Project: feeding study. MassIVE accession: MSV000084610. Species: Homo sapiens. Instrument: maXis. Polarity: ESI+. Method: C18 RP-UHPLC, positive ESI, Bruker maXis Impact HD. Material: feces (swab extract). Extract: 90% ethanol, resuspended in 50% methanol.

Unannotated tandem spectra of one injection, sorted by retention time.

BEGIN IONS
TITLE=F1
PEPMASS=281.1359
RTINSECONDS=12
84.9603 485
138.9721 212
154.9661 301
182.9620 385
190.9885 517
198.9400 329
200.9734 516
216.9517 380
218.9835 999
234.9622 272
END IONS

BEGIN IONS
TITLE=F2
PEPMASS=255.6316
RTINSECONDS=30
70.0665 81
98.0607 127
110.0707 117
125.0706 278
167.1186 235
168.1230 51
178.0961 53
195.1120 999
196.1150 108
238.1207 104
END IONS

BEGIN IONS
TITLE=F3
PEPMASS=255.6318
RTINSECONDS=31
70.0658 99
98.0603 80
110.0709 97
113.0727 36
125.0714 241
126.0724 39
167.1189 290
195.1129 999
196.1156 107
238.1188 71
END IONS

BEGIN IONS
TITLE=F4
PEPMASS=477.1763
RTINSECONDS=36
200.0597 123
218.0695 110
249.0855 89
258.0656 637
259.0689 95
276.0758 999
277.0788 135
294.0861 255
459.1685 107
477.1754 250
END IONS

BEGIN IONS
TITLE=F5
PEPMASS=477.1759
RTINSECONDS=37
128.0024 78
200.0601 161
218.0705 104
236.0792 76
258.0653 548
276.0761 999
277.0789 127
294.0862 232
459.1631 88
477.1746 269
END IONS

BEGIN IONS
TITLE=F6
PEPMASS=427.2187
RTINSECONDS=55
208.1064 237
246.1247 450
247.1284 139
248.1057 202
264.1331 215
266.1136 750
292.1280 247
310.1396 999
311.1454 189
427.2205 467
END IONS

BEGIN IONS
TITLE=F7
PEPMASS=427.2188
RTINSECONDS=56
163.0868 180
190.0968 157
208.1081 275
246.1225 426
248.1048 147
264.1373 257
266.1141 536
267.1194 189
310.1395 999
427.2169 266
END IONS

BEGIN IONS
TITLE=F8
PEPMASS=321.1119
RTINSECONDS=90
116.0168 244
123.0805 122
158.0618 164
174.1049 170
205.0259 97
215.0847 999
216.0881 91
261.0896 192
303.1409 313
319.1456 129
END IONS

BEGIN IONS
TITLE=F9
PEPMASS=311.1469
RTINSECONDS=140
109.0646 28
132.0465 37
137.0601 383
138.0626 39
164.0709 442
165.0750 36
210.0766 999
211.0796 140
251.1258 31
END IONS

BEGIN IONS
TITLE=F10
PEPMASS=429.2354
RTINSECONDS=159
127.1224 240
155.1170 567
156.1214 77
169.1338 513
183.1139 999
184.1141 107
237.1111 77
256.0154 835
298.0282 306
396.0273 79
END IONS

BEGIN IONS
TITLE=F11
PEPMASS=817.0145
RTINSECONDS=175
221.0192 103
223.0164 23
238.9841 97
240.9824 52
419.0035 999
420.0067 151
421.0012 860
422.0038 111
422.9981 234
424.0048 28
END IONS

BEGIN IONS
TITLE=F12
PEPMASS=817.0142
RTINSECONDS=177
163.0154 22
221.0188 114
223.0167 24
238.9843 97
240.9821 55
419.0035 999
420.0071 146
421.0011 899
422.0049 119
422.9988 218
END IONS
